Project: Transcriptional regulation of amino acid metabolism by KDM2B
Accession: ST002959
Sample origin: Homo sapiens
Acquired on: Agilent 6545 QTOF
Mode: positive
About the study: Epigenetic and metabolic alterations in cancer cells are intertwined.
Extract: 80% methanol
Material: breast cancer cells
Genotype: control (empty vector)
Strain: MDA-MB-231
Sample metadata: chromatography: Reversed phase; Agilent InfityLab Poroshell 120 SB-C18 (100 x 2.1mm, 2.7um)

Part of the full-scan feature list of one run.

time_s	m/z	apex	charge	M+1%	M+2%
935	386.2322	2.6e5	-	-	-
936	199.1799	7.3e5	-	-	-
936	300.8852	3.6e5	-	-	-
936	938.8521	2.2e5	-	-	-
936	368.2417	2.0e5	-	-	-
936	396.4065	1.8e5	-	-	-
937	306.1930	1.4e6	-	-	-
937	163.1115	1.2e6	-	-	-
937	312.3251	5.6e5	-	-	-
937	194.1172	3.7e5	-	-	-
937	251.1383	3.3e5	-	-	-
937	143.1064	2.3e5	-	-	-
937	405.1291	2.2e5	-	-	-
937	558.4696	2.1e5	-	-	-
937	131.9612	2.1e5	-	-	-
937	188.9784	1.7e5	-	-	-
937	264.1952	6.9e5	-	-	-
937	366.2629	3.6e5	-	-	-
937	380.2417	3.5e5	-	-	-
937	183.1010	2.3e5	-	-	-
937	393.0985	1.7e5	-	-	-
938	269.2468	9.2e5	-	-	-
938	286.2733	5.4e5	-	-	-
938	284.2575	1.7e5	-	-	-
939	447.4211	5.1e5	-	-	-
939	507.1432	3.3e5	1	53	-
939	262.9153	3.2e5	-	-	-
939	532.4731	3.1e5	-	-	-
939	133.9593	2.5e5	-	-	-
939	86.0969	1.9e5	-	-	-
939	265.2157	1.9e5	-	-	-
940	278.8876	1.5e6	-	-	-
940	311.3051	5.4e5	-	-	-
941	335.2317	4.2e5	-	-	-
941	303.2061	2.7e5	-	-	-
941	209.1894	2.0e5	-	-	-
941	221.1894	1.9e5	-	-	-
941	197.1531	1.8e5	-	-	-
941	94.0654	3.7e5	-	-	-
942	297.2889	1.2e6	-	-	-
942	211.1799	2.7e5	-	-	-
943	288.2161	9.7e5	-	-	-
943	327.0074	3.7e5	-	-	-
943	182.0230	3.0e5	-	-	-
943	339.3451	2.2e5	-	-	-
943	524.4404	1.9e5	-	-	-
943	330.2625	3.8e5	-	-	-
943	346.2577	2.1e5	-	-	-
943	572.4851	2.1e5	-	-	-
943	404.3004	2.0e5	-	-	-
944	261.1840	5.9e5	-	-	-
944	169.1220	2.7e5	-	-	-
944	287.2394	1.9e5	-	-	-
945	325.3204	7.9e5	1	20	-
945	319.9141	5.2e5	-	-	-
945	101.0963	2.3e5	-	-	-
946	417.1598	2.2e5	-	-	-
946	209.1533	2.0e5	-	-	-
946	432.4490	2.0e5	-	-	-
946	446.4300	1.3e6	-	-	-
946	284.2945	4.9e5	-	-	-
946	394.1338	3.4e5	-	-	-
946	385.1332	3.3e5	-	-	-
946	395.3996	3.0e5	-	-	-
946	111.1168	2.8e5	-	-	-
946	470.4740	2.3e5	-	-	-
946	301.2154	1.8e5	-	-	-
946	272.2576	1.8e5	-	-	-
946	478.3371	1.7e5	-	-	-
947	378.2741	3.8e5	-	-	-
947	275.1060	2.5e5	-	-	-
947	350.2795	1.8e5	-	-	-
947	177.0067	1.8e5	-	-	-
948	699.5850	1.3e6	1	47	14
948	364.2947	1.0e6	1	30	-
948	236.2000	6.6e5	-	-	-
948	369.1348	5.4e5	1	23	-
948	308.2323	4.1e5	-	-	-
948	289.1907	3.4e5	-	-	-
948	351.1249	3.3e5	-	-	-
948	267.2674	3.2e5	-	-	-
948	203.1426	3.1e5	-	-	-
948	395.4047	2.8e5	-	-	-
948	339.2631	2.8e5	-	-	-
948	248.2002	2.5e5	-	-	-
948	197.1531	2.3e5	-	-	-
948	360.2739	1.7e5	-	-	-
948	337.1083	4.1e5	-	-	-
948	200.9450	3.7e5	-	-	-
948	322.2481	2.8e5	-	-	-
948	269.2258	2.7e5	-	-	-
948	452.3960	2.0e5	-	-	-
949	382.3155	4.7e5	-	-	-
949	201.9791	2.1e5	-	-	-
949	383.1506	2.0e5	-	-	-
950	181.0377	6.2e5	-	-	-
950	315.1951	8.9e5	-	-	-
950	952.8676	2.9e5	-	-	-
950	334.2212	2.4e5	-	-	-
950	470.4381	1.8e5	-	-	-
951	192.0081	5.1e5	-	-	-
951	314.2681	3.3e5	-	-	-
951	266.2107	3.0e5	-	-	-
952	316.3108	7.4e5	-	-	-
952	107.0524	6.9e5	-	-	-
952	209.1531	2.0e5	-	-	-
952	342.2998	1.8e5	-	-	-
952	446.4296	1.4e6	-	-	-
952	156.9525	4.9e5	-	-	-
952	239.1997	4.0e5	-	-	-
952	251.1998	3.0e5	-	-	-
952	130.0498	2.8e5	-	-	-
952	252.1588	1.8e5	-	-	-
953	257.2104	5.8e5	-	-	-
953	297.2414	5.6e5	1	24	-
953	243.1947	4.2e5	-	-	-
953	273.2053	3.1e5	-	-	-
953	514.4650	2.9e5	-	-	-
953	211.1688	2.2e5	-	-	-
953	111.0805	2.1e5	-	-	-
953	318.1905	1.8e5	-	-	-
953	216.9555	1.8e5	-	-	-
954	276.2160	3.3e5	-	-	-
954	101.0963	2.2e5	-	-	-
954	265.2157	2.1e5	-	-	-
955	311.3052	2.7e5	-	-	-
955	348.2737	2.5e5	-	-	-
955	465.3751	1.8e5	-	-	-
955	186.9813	5.5e5	-	-	-
955	270.2420	4.2e5	-	-	-
955	157.1333	4.1e5	-	-	-
955	357.1713	3.3e5	-	-	-
955	211.1799	2.4e5	-	-	-
955	358.2944	1.9e5	-	-	-
955	177.0067	1.8e5	-	-	-
956	225.2209	7.4e5	-	-	-
956	308.9190	3.4e5	-	-	-
957	256.2263	1.0e6	-	-	-
957	359.2579	2.7e5	-	-	-
957	364.8328	2.3e5	-	-	-
957	373.3763	2.3e5	-	-	-
958	302.2319	1.4e6	1	19	-
958	389.1116	5.2e5	-	-	-
958	91.0565	4.3e5	-	-	-
958	233.1894	2.8e5	-	-	-
958	390.1110	2.3e5	-	-	-
959	339.2629	7.2e5	1	27	-
959	193.1946	2.0e5	-	-	-
959	439.4326	2.0e5	-	-	-
959	101.0599	2.6e5	-	-	-
959	209.1894	1.7e5	-	-	-
960	326.3778	9.9e5	1	30	-
960	465.4489	1.8e5	-	-	-
961	299.2576	5.9e5	-	-	-
961	561.4974	4.2e5	-	-	-
961	313.2728	3.7e5	-	-	-
961	344.3151	3.2e5	-	-	-
961	448.4342	2.3e5	-	-	-
961	303.2061	8.1e5	-	-	-
961	406.1379	3.9e5	1	27	-
961	195.0150	2.4e5	-	-	-
962	104.1071	1.0e6	-	-	-
962	188.1282	1.8e5	-	-	-
963	87.0921	7.5e5	-	-	-
963	185.1532	2.6e5	-	-	-
963	340.3394	1.9e5	-	-	-
963	360.3616	1.1e6	-	-	-
963	441.1324	7.3e5	1	35	-
963	330.3358	5.1e5	-	-	-
963	236.2002	4.4e5	-	-	-
963	327.2523	1.9e5	-	-	-
965	255.2315	1.5e6	1	21	-
965	350.3405	6.3e5	1	28	-
965	199.0106	4.3e5	-	-	-
965	91.0213	4.0e5	-	-	-
965	290.2678	5.8e5	-	-	-
965	194.1534	3.6e5	-	-	-
965	241.2156	2.9e5	-	-	-
966	133.1011	1.1e6	-	-	-
966	237.2207	2.8e5	-	-	-
967	364.2581	7.6e5	1	17	-
967	341.1824	5.7e5	-	-	-
968	390.2845	4.1e5	-	-	-
968	373.2572	3.2e5	-	-	-
968	221.1894	2.4e5	-	-	-
968	354.3172	2.2e5	-	-	-
968	252.1949	1.2e6	-	-	-
968	91.0564	4.0e5	-	-	-
968	278.1745	3.8e5	-	-	-
968	117.0910	2.3e5	-	-	-
968	209.1894	1.8e5	-	-	-
969	257.2104	3.2e5	-	-	-
969	303.2313	2.1e5	-	-	-
970	395.4051	3.0e5	-	-	-
970	190.1798	2.6e5	-	-	-
970	298.2733	5.7e5	-	-	-
970	346.3310	4.7e5	-	-	-
970	432.4494	3.1e5	-	-	-
970	265.2156	2.2e5	-	-	-
970	593.3898	1.9e5	-	-	-
